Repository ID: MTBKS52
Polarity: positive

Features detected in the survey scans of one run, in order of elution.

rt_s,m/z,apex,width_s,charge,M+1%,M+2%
942,556.569,1.2e1,3,-,-,-
942,256.916,1.1e1,6,-,-,-
942,571.479,8.1e0,5,-,-,-
942,632.616,3.6e1,3,-,-,-
942,646.625,2.6e1,10,-,-,-
942,569.589,1.7e1,7,-,-,-
943,758.490,4.1e1,3,-,-,-
943,636.633,3.5e1,9,-,-,-
943,568.578,3.1e1,10,-,-,-
943,606.580,3.0e1,7,-,-,-
943,102.131,2.5e1,4,-,-,-
943,136.024,1.4e1,4,-,-,-
943,759.481,2.5e1,4,-,-,-
943,588.547,2.4e1,4,-,-,-
943,541.547,1.3e1,4,-,-,-
943,285.915,8.8e0,5,-,-,-
944,606.601,3.8e1,5,-,-,-
944,594.598,3.6e1,6,-,-,-
944,595.609,2.6e1,4,-,-,-
944,567.564,2.5e1,6,-,-,-
944,142.992,2.0e1,4,-,-,-
944,700.664,1.5e1,7,-,-,-
944,286.901,1.4e1,3,-,-,-
944,167.991,1.2e1,4,-,-,-
944,560.508,2.2e1,7,-,-,-
944,583.591,1.6e1,5,-,-,-
944,217.110,9.8e0,3,-,-,-
945,538.531,4.2e1,8,-,-,-
945,608.609,3.4e1,5,-,-,-
945,510.504,3.0e1,9,-,-,-
945,103.958,2.3e1,6,-,-,-
945,635.632,2.1e1,6,-,-,-
945,570.469,1.8e1,7,-,-,-
945,690.682,1.7e1,5,-,-,-
945,671.632,9.1e0,5,-,-,-
945,522.503,4.2e1,5,-,-,-
945,696.661,1.0e1,4,-,-,-
946,512.510,2.6e1,4,-,-,-
946,699.627,1.0e1,4,-,-,-
946,614.557,2.8e1,6,-,-,-
946,813.203,1.0e1,5,-,-,-
947,596.611,2.8e1,5,-,-,-
947,772.511,1.0e1,3,-,-,-
947,109.522,9.1e0,7,-,-,-
947,486.493,8.1e0,5,-,-,-
947,245.885,3.1e1,11,-,-,-
947,565.543,3.1e1,3,-,-,-
947,145.957,2.7e1,10,-,-,-
947,660.632,2.4e1,9,-,-,-
947,605.594,2.2e1,8,-,-,-
947,621.613,2.2e1,5,-,-,-
947,157.086,1.5e1,5,-,-,-
948,582.587,3.2e1,4,-,-,-
948,574.532,3.1e1,13,-,-,-
948,555.569,2.1e1,6,-,-,-
948,165.994,2.0e1,4,-,-,-
948,523.499,1.8e1,5,-,-,-
948,609.605,1.8e1,5,-,-,-
948,114.014,9.1e0,3,-,-,-
948,539.525,2.2e1,4,-,-,-
948,391.281,1.1e1,3,-,-,-
948,136.023,1.0e1,4,-,-,-
948,504.469,8.1e0,5,-,-,-
949,662.662,2.6e1,6,-,-,-
949,550.534,4.2e1,11,-,-,-
949,538.525,3.6e1,6,-,-,-
949,507.469,1.6e1,5,-,-,-
949,250.180,1.2e1,3,-,-,-
949,530.449,1.1e1,6,-,-,-
949,149.018,1.0e1,5,-,-,-
949,154.966,6.1e0,5,-,-,-
950,650.655,3.7e1,14,-,-,-
950,532.486,1.7e1,5,-,-,-
950,618.596,4.2e1,4,-,-,-
950,590.558,4.1e1,9,-,-,-
950,663.650,2.0e1,4,-,-,-
950,649.650,1.6e1,7,-,-,-
950,102.510,8.1e0,4,-,-,-
951,223.990,4.2e1,6,-,-,-
951,146.982,3.0e1,13,-,-,-
951,520.486,2.1e1,2,-,-,-
951,113.964,1.4e1,12,-,-,-
951,521.493,1.4e1,2,-,-,-
951,633.615,2.4e1,8,-,-,-
951,188.975,9.1e0,4,-,-,-
952,548.514,3.6e1,22,-,-,-
952,284.913,2.7e1,5,-,-,-
952,660.650,2.6e1,7,-,-,-
952,496.492,2.6e1,6,-,-,-
952,149.027,2.1e1,10,-,-,-
952,110.016,2.0e1,2,-,-,-
952,413.264,1.8e1,7,-,-,-
952,675.665,1.2e1,7,-,-,-
952,542.573,1.2e1,4,-,-,-
952,519.459,1.1e1,5,-,-,-
952,485.342,9.9e0,4,-,-,-
952,681.704,9.1e0,5,-,-,-
952,100.955,7.6e0,4,-,-,-
952,576.551,3.6e1,5,-,-,-
952,560.519,3.0e1,6,-,-,-
952,579.562,3.0e1,9,-,-,-
952,574.541,2.6e1,4,-,-,-
952,508.485,2.1e1,3,-,-,-
953,536.526,3.2e1,3,-,-,-
953,582.593,3.1e1,4,-,-,-
953,646.640,2.9e1,4,-,-,-
953,662.648,2.4e1,9,-,-,-
953,595.617,1.7e1,3,-,-,-
953,586.538,2.2e1,10,-,-,-
953,101.009,2.1e1,17,-,-,-
953,114.015,1.3e1,3,-,-,-
953,615.565,1.1e1,3,-,-,-
953,486.506,8.8e0,6,-,-,-
954,632.601,3.1e1,3,-,-,-
954,565.563,2.2e1,5,-,-,-
954,688.673,1.8e1,6,-,-,-
954,672.634,2.1e1,5,-,-,-
954,656.609,1.6e1,5,-,-,-
954,665.674,1.5e1,3,-,-,-
954,136.021,1.3e1,5,-,-,-
954,105.958,1.2e1,10,-,-,-
954,557.489,1.1e1,7,-,-,-
955,608.615,4.3e1,5,-,-,-
955,141.957,3.4e1,11,-,-,-
955,112.520,3.3e1,5,-,-,-
955,526.539,2.8e1,5,-,-,-
955,491.434,1.1e1,3,-,-,-
955,697.647,7.0e0,6,-,-,-
955,604.585,3.8e1,9,-,-,-
955,616.592,2.8e1,5,-,-,-
955,273.170,2.2e1,5,-,-,-
955,684.645,1.7e1,4,-,-,-
956,602.565,3.5e1,8,-,-,-
956,141.962,3.4e1,6,-,-,-
956,637.648,1.9e1,5,-,-,-
956,142.992,1.9e1,7,-,-,-
956,413.276,1.4e1,4,-,-,-
956,530.444,5.1e0,4,-,-,-
956,182.187,3.3e1,3,-,-,-
956,514.527,1.0e1,4,-,-,-
957,562.529,3.6e1,7,-,-,-
957,621.625,1.5e1,6,-,-,-
957,170.099,1.4e1,4,-,-,-
957,671.587,1.0e1,3,-,-,-
957,554.558,4.2e1,10,-,-,-
957,620.612,4.0e1,19,-,-,-
958,622.616,3.5e1,6,-,-,-
958,532.485,1.8e1,3,-,-,-
958,520.469,1.7e1,6,-,-,-
958,519.476,1.2e1,4,-,-,-
958,583.601,1.1e1,6,-,-,-
958,536.523,3.8e1,7,-,-,-
958,538.527,3.4e1,4,-,-,-
958,582.584,3.3e1,3,-,-,-
958,534.501,2.3e1,4,-,-,-
958,496.484,2.1e1,10,-,-,-
958,250.178,1.7e1,7,-,-,-
958,529.398,1.5e1,4,-,-,-
959,550.534,3.8e1,12,-,-,-
959,608.603,3.2e1,7,-,-,-
959,660.647,2.8e1,9,-,-,-
959,652.661,2.6e1,6,-,-,-
959,110.020,2.3e1,14,-,-,-
959,672.654,2.3e1,5,-,-,-
959,112.087,1.4e1,5,-,-,-
959,115.964,1.2e1,3,-,-,-
959,684.635,1.2e1,5,-,-,-
959,641.554,7.1e0,6,-,-,-
959,553.557,2.8e1,5,-,-,-
959,746.718,1.1e1,4,-,-,-
959,137.968,6.2e0,4,-,-,-
960,638.652,3.7e1,3,-,-,-
960,630.599,3.0e1,16,-,-,-
960,165.993,1.6e1,3,-,-,-
960,453.787,1.4e1,5,-,-,-
960,565.557,2.6e1,4,-,-,-
960,507.472,1.1e1,4,-,-,-
960,393.308,9.7e0,5,-,-,-
961,293.283,3.1e1,3,-,-,-
961,250.182,1.6e1,7,-,-,-
961,147.936,9.0e0,5,-,-,-
961,331.210,7.1e0,4,-,-,-
962,568.572,3.9e1,8,-,-,-
962,602.551,3.9e1,7,-,-,-
962,562.540,3.8e1,3,-,-,-
962,367.286,3.5e1,5,1,35,-
962,525.524,1.6e1,3,-,-,-
962,453.779,1.3e1,5,-,-,-
962,102.091,1.3e1,3,-,-,-
962,613.514,8.7e0,4,-,-,-
962,646.625,3.2e1,8,-,-,-
962,563.543,2.4e1,4,-,-,-
962,690.687,2.4e1,6,-,-,-
962,142.998,1.5e1,7,-,-,-
962,136.021,1.2e1,4,-,-,-
962,241.890,1.1e1,7,-,-,-
963,662.663,3.1e1,6,-,-,-
963,927.225,2.5e1,3,-,-,-
963,182.191,1.8e1,6,-,-,-
963,498.500,1.7e1,4,-,-,-
